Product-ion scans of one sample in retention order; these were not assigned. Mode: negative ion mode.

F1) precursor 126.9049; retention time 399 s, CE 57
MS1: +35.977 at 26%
• 58.8948 1
• 66.0433 1
• 126.9049 100

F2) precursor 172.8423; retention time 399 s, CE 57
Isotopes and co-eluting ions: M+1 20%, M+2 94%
• 128.8783 17
• 151.8436 6
• 154.9476 33
• 172.8430 100

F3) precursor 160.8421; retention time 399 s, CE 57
• 160.8102 1
• 160.8421 100
• 160.8807 1

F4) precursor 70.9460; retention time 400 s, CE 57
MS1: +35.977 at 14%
• 51.4801 100

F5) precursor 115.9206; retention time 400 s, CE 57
• 99.9259 71
• 109.8777 8
• 113.8659 7
• 115.9207 100

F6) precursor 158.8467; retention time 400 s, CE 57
• 148.4093 2
• 158.8467 100

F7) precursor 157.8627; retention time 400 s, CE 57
• 61.0252 5
• 104.9242 5
• 125.8717 6
• 157.8628 100

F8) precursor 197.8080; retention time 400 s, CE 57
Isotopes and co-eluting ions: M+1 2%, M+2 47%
• 160.8421 38
• 162.8391 100
• 197.8080 65

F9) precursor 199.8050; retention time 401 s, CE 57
• 162.8391 84
• 164.8361 82
• 199.8050 100

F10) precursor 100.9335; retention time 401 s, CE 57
• 57.0300 43
• 66.9837 43
• 83.9943 47
• 100.9337 100

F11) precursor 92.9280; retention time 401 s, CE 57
• 67.5085 27
• 72.0420 28
• 92.9280 100

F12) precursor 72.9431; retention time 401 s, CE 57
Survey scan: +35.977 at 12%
• 62.0330 100

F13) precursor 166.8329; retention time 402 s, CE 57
• 83.9942 4
• 90.9504 3
• 104.9194 4
• 166.8336 100

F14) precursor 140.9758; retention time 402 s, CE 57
• 59.3508 100
• 73.7387 86
• 111.0078 96
• 118.4188 95

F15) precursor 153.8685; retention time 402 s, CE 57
• 118.8996 5
• 153.8686 100

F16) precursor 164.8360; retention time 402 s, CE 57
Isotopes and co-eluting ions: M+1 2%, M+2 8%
• 164.8001 1
• 164.8362 100
• 164.8617 1
• 164.8687 1

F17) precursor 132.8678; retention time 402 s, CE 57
• 78.9592 8
• 96.9697 12
• 97.9312 10
• 99.9259 18
• 100.9335 4
• 101.8751 4
• 115.9207 100
• 132.8678 50

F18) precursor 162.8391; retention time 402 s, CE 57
• 162.7989 2
• 162.8392 100
• 162.8633 1
• 162.8712 2
• 162.8878 1

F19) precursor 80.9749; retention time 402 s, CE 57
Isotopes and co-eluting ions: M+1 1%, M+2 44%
• 52.2986 89
• 68.1587 92
• 69.5069 100
• 78.9869 89

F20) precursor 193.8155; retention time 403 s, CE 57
• 70.9460 10
• 87.9723 5
• 158.8465 100
• 193.8153 61

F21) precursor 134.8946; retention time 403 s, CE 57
• 99.9258 21
• 134.8946 100

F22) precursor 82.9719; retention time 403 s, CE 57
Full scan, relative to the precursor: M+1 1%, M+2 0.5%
• 50.3132 100
• 65.4008 100
• 71.0682 96

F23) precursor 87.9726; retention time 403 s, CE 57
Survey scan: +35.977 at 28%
• 53.6211 100
• 66.3892 96

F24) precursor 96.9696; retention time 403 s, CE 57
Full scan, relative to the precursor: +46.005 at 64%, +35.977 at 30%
• 78.9590 100
• 96.9696 14

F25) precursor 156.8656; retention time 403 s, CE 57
• 54.9222 3
• 55.7898 4
• 56.8257 4
• 69.1745 4
• 84.0050 4
• 134.3614 4
• 156.8658 100

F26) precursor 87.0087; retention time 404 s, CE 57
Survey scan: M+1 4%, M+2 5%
• 55.6639 79
• 87.0087 100

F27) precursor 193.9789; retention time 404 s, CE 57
• 56.9323 5
• 70.9460 10
• 87.9719 5
• 158.8466 100

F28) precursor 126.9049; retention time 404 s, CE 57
• 58.9771 2
• 126.9049 100

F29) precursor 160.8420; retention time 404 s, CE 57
• 160.8013 2
• 160.8421 100
• 160.8743 2

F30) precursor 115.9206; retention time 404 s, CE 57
• 99.9258 93
• 115.9206 100

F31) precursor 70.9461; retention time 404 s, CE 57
• 51.7418 88
• 53.0066 75
• 61.9556 86
• 63.1033 100

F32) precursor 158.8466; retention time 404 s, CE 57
• 65.5588 3
• 80.6562 3
• 98.7722 3
• 158.8467 100

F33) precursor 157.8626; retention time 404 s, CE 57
• 53.8971 2
• 114.0922 2
• 157.8628 100

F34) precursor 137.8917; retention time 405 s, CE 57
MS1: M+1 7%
• 52.2097 3
• 61.7572 4
• 100.9258 23
• 104.9226 4
• 137.8916 100

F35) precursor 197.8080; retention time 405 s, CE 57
• 160.8421 37
• 162.8391 100
• 197.8080 79

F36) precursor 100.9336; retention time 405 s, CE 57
• 59.8925 17
• 86.0945 18
• 100.9336 100

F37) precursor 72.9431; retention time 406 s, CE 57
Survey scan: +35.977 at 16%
• 53.1953 81
• 60.1521 100

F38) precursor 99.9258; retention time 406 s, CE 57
• 54.5261 2
• 65.6497 2
• 66.0643 2
• 99.9258 100

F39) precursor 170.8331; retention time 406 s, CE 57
• 66.5601 3
• 70.5013 3
• 79.7369 3
• 126.8812 8
• 131.2278 3
• 149.4827 3
• 170.8332 100

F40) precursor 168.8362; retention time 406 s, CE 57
• 64.3592 2
• 64.8161 2
• 70.2974 2
• 72.6000 2
• 73.1226 3
• 100.5206 2
• 104.9830 3
• 168.8361 100

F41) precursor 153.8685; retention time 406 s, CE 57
• 118.8996 5
• 153.8686 100

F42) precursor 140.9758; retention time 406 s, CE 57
• 70.9460 100
• 85.4309 31
• 108.2942 36
• 113.3799 36
• 118.4414 40

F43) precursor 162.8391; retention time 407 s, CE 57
• 162.7985 1
• 162.8391 100
• 162.8635 1
• 162.8712 1
• 162.8861 1

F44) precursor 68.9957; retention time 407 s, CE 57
• 68.9957 100

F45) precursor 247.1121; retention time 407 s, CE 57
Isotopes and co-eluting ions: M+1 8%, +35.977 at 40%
• 96.0220 4
• 116.0716 18
• 152.9158 4
• 247.1123 100

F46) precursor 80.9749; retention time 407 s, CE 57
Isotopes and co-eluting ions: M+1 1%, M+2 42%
• 50.3213 100

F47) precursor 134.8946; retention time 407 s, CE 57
• 99.9258 24
• 134.8946 100

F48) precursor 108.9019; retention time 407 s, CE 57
• 74.7708 28
• 75.0440 33
• 108.9019 100

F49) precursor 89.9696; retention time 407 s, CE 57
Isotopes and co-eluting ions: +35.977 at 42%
• 54.2472 84
• 56.9989 82
• 62.0598 90
• 68.4504 100
• 78.1285 83

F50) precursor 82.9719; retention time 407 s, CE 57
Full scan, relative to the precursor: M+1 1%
• 52.0982 100
• 65.9999 78

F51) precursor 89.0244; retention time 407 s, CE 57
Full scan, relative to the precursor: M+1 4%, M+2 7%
• 62.0966 6
• 89.0244 100

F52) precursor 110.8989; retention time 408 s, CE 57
• 55.0846 17
• 60.2148 15
• 67.4555 14
• 80.7248 16
• 107.1505 15
• 110.8990 100

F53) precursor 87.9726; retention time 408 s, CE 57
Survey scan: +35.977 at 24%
• 56.0147 100
• 83.4293 100

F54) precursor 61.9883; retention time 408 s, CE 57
• 61.9882 100

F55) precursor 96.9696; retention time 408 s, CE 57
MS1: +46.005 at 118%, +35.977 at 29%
• 78.9591 100
• 96.9695 13

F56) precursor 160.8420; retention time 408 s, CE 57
• 160.8098 2
• 160.8421 100
• 160.8832 2

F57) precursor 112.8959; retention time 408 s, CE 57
• 68.9957 100

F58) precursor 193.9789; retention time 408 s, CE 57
• 56.5104 6
• 57.8200 6
• 60.6831 7
• 65.6917 7
• 66.2324 7
• 70.9462 21
• 112.6766 7
• 158.8466 100
• 166.3907 7

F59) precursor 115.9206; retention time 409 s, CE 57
• 99.9258 79
• 115.9206 100

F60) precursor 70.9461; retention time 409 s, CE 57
• 66.1453 58
• 70.9463 100

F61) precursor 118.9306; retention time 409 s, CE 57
• 85.4486 100
• 93.3607 99
• 106.4949 97

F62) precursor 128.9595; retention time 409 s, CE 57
• 56.0850 92
• 70.6817 92
• 74.5268 95
• 88.6874 100

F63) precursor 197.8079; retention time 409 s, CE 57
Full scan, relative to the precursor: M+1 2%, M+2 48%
• 160.8421 37
• 162.8391 100
• 197.8080 87

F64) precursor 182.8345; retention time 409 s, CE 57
• 108.9019 100
• 139.0924 6

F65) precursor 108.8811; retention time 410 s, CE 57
• 64.8253 84
• 68.2766 83
• 68.6345 100

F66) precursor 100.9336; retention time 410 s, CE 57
• 87.9776 23
• 100.9336 100

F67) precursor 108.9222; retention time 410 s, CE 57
• 59.9323 75
• 79.9352 82
• 83.9953 100

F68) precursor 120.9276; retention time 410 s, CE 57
• 51.3773 88
• 58.3332 99
• 59.9736 90
• 62.2920 100
• 67.9057 92
• 70.8106 100
• 87.5493 94
• 90.3531 93

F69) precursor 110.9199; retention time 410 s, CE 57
• 66.6064 100

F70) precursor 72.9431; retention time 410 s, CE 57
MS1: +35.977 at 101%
• 54.3216 100
• 72.9434 94

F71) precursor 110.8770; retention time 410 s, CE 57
• 67.9085 100
• 78.9344 98

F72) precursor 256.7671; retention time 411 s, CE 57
• 108.9019 100
• 220.8443 5

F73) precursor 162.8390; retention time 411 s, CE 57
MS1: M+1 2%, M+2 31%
• 118.9923 1
• 162.8391 100

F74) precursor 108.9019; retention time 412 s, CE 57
• 73.4552 5
• 88.8571 6
• 99.3725 5
• 108.9020 100

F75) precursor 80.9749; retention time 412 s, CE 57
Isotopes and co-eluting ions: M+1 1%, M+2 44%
• 52.5287 75
• 55.5422 100
• 76.2952 99

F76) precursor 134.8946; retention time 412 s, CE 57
• 99.9258 18
• 134.8947 100

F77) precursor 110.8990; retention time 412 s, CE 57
• 50.8931 5
• 110.8990 100

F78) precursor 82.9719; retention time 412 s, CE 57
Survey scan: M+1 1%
• 62.9169 100

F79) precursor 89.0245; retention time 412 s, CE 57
• 89.0245 100

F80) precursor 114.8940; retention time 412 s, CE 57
• 68.9957 81
• 80.0994 57
• 84.1124 58
• 97.9311 77
• 99.9251 70
• 104.0662 50
• 104.9203 61
• 114.8944 100

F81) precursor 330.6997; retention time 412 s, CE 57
• 108.9019 100
• 182.8349 4
• 256.7679 7

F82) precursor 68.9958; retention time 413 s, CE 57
• 59.6494 3
• 68.9958 100

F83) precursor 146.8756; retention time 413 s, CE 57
• 53.8084 95
• 66.1359 96
• 77.1080 96
• 84.1593 98
• 100.5595 93
• 127.9069 100

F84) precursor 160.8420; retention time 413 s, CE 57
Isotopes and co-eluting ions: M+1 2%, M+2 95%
• 58.0621 1
• 89.0526 1
• 92.9544 1
• 102.0939 1
• 160.8421 100

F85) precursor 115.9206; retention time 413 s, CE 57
• 95.1786 3
• 99.9258 87
• 115.9206 100

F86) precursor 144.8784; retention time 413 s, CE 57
• 58.3308 17
• 62.3548 15
• 62.4433 15
• 75.8069 22
• 92.9827 20
• 99.0303 18
• 115.9207 100
• 141.7053 19

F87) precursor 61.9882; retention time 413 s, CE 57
• 61.9883 100

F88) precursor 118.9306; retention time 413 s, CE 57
• 61.8473 75
• 67.0339 73
• 73.0627 100
• 77.6856 74

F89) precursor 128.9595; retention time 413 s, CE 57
• 66.0408 83
• 68.0942 84
• 77.3968 80
• 78.8700 84
• 90.2848 100

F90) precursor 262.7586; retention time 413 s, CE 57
• 56.0508 10
• 93.8851 11
• 110.8991 98
• 112.8962 100
• 114.8939 12
• 137.1743 11
• 160.8113 12
• 256.9994 12

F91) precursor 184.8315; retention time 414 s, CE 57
• 108.9019 52
• 110.8991 100

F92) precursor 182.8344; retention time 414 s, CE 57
• 108.9019 100

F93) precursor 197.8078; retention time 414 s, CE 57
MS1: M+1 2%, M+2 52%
• 160.8421 37
• 162.8391 100
• 197.8080 81

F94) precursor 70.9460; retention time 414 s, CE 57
• 62.6547 100
• 69.4401 89

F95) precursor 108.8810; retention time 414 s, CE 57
• 55.3930 100
• 56.4949 90
• 57.4260 84
• 57.4492 92
• 60.3898 100

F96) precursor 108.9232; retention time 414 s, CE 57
• 67.4655 100
• 67.7772 83

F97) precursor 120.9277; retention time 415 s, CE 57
• 60.0095 80
• 71.0753 87
• 75.8113 100
• 118.0888 86

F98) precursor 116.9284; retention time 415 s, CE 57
• 73.0295 28
• 99.9258 80
• 100.9259 8
• 116.9286 100

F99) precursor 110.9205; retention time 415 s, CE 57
• 52.3216 80
• 73.1955 92
• 87.5361 87
• 94.3684 90
• 100.6094 100
• 107.7615 85

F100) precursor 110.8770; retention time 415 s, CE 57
• 62.9903 99
• 104.9272 100

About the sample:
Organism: Homo sapiens
Mass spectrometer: Thermo Q Exactive HF hybrid Orbitrap
Strain: A549
Time: 4 days
Material: A549 cells
Treatment: mock infection (DMEM only)
Sample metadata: genotype: Human
Study: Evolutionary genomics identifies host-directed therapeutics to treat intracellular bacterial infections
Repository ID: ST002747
